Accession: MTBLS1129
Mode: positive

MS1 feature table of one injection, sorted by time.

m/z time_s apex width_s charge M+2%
976.774 199 2.6e3 3 - -
859.668 199 2.5e3 6 - -
779.613 200 2.1e4 3 - -
779.796 200 1.3e4 3 - -
996.509 200 1.3e4 3 - -
185.115 200 1.1e4 2 - -
952.409 200 9.4e3 4 3 -
952.856 200 7.2e3 4 - -
664.947 200 4.3e3 4 - -
651.364 200 4.2e3 3 - -
369.145 200 3.8e3 3 - -
712.085 200 2.1e4 4 - -
714.731 200 2.1e4 4 - -
712.226 200 1.5e4 4 - -
952.633 200 1.2e4 4 - -
664.609 200 1.2e4 3 - -
939.737 200 8.9e3 3 - -
651.211 200 8.2e3 4 - -
712.368 200 8.0e3 5 - -
779.977 200 6.0e3 4 - -
846.467 200 5.5e3 4 - -
715.064 200 5.2e3 5 - -
996.913 200 4.0e3 3 - -
846.570 200 3.9e3 4 - -
665.012 200 3.5e3 3 - -
247.086 200 3.0e3 3 - -
167.552 200 2.9e3 3 - -
218.974 200 2.8e3 3 - -
766.935 200 2.0e4 2 - -
846.070 200 2.0e4 4 - -
830.675 200 1.9e4 4 - -
712.152 200 1.8e4 3 - -
906.013 200 1.8e4 3 - -
857.473 200 1.7e4 4 - -
705.396 200 1.5e4 2 - -
906.191 200 1.4e4 3 - -
651.059 200 1.4e4 4 - -
952.522 200 1.1e4 4 - -
767.088 200 1.1e4 3 - -
664.810 200 8.4e3 4 - -
705.560 200 7.1e3 2 - -
952.971 200 4.8e3 5 - -
857.871 200 4.3e3 3 - -
623.197 200 3.9e3 3 - -
772.695 200 3.6e3 4 - -
849.964 200 3.1e3 4 - -
849.859 200 3.0e3 2 - -
846.271 201 1.2e4 4 - -
705.475 201 1.1e4 4 - -
659.829 201 9.0e3 3 - -
996.710 201 8.8e3 5 - -
279.092 201 7.8e3 35 - -
769.695 201 5.6e3 3 - -
858.411 201 3.5e3 3 - -
712.511 201 3.2e3 3 - -
783.060 201 2.5e3 2 - -
939.847 201 1.1e4 3 - -
996.608 201 9.7e3 2 - -
664.743 201 8.6e3 4 - -
861.167 201 3.1e3 3 - -
715.515 201 2.7e3 2 - -
906.284 201 6.8e3 3 - -
906.460 201 3.1e3 3 - -
240.150 201 1.5e4 2 - -
769.609 202 6.2e3 2 - -
274.965 202 3.3e3 5 - -
804.714 202 2.5e3 3 1 -
594.297 202 1.6e4 3 2 -
792.058 202 8.0e3 3 3 -
279.092 202 7.5e3 4 - -
118.066 202 7.1e3 7 - -
999.001 202 6.1e3 2 - -
257.138 202 3.8e3 3 - -
604.032 202 3.6e3 3 - -
641.246 202 3.3e3 3 3 -
998.687 203 1.4e4 5 - -
940.181 203 1.1e4 3 - -
942.394 203 7.3e3 3 2 -
940.407 203 3.9e3 7 - -
603.785 203 3.0e3 3 2 -
805.038 203 2.7e3 2 3 -
940.061 203 1.3e4 4 - -
940.296 203 7.7e3 6 - -
841.162 203 2.9e3 3 - -
219.899 203 2.5e3 3 - -
998.812 203 1.5e4 5 - -
999.069 203 5.1e3 2 - -
341.132 203 3.1e3 3 - -
860.181 203 2.7e3 2 - -
998.942 204 1.0e4 2 - -
231.910 204 6.0e3 4 - -
887.947 204 5.4e3 3 - -
922.505 204 3.1e3 4 - -
271.916 204 2.8e3 5 - -
249.918 204 2.5e3 8 - -
755.241 204 2.6e3 3 - -
922.394 205 2.7e3 4 3 -
910.016 205 3.0e3 3 - -
664.747 205 2.9e3 3 - -
203.064 206 1.1e4 3 - -
